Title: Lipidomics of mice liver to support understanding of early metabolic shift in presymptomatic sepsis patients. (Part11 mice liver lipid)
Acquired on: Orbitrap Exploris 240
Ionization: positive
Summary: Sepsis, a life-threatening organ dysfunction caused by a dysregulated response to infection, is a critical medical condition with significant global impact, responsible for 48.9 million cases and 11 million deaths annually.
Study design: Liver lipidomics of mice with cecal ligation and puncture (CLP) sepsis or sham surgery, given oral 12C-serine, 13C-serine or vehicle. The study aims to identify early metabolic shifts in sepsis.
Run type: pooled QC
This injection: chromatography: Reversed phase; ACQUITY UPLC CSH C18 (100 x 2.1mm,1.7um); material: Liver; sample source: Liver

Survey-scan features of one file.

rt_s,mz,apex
816,287.327,1.5e6
816,851.640,1.4e6
817,285.010,5.3e6
817,268.978,4.9e6
817,445.121,2.4e6
817,227.448,1.9e6
817,301.059,1.8e6
817,283.030,1.1e6
818,1250.284,5.5e6
818,1199.220,2.2e6
818,1238.269,1.4e6
818,817.194,3.2e6
819,1139.256,4.7e6
819,980.332,3.4e6
819,954.300,2.6e6
819,1000.287,1.8e6
819,1300.340,1.8e6
819,889.232,1.5e6
819,999.289,1.5e6
819,815.285,4.9e6
819,1162.280,4.2e6
819,816.648,3.8e6
819,607.470,2.6e6
819,1177.293,2.6e6
819,586.541,2.4e6
819,1297.344,2.2e6
819,1118.225,2.2e6
819,1141.199,1.5e6
819,998.288,1.4e6
819,1157.182,1.4e6
819,1175.284,1.2e6
819,1155.186,1.1e6
819,1344.241,7.8e5
819,552.507,7.7e5
819,1024.367,6.2e5
819,972.306,5.9e5
820,1084.342,8.6e5
820,1340.335,7.7e5
821,1186.019,1.0e6
821,1225.248,7.0e5
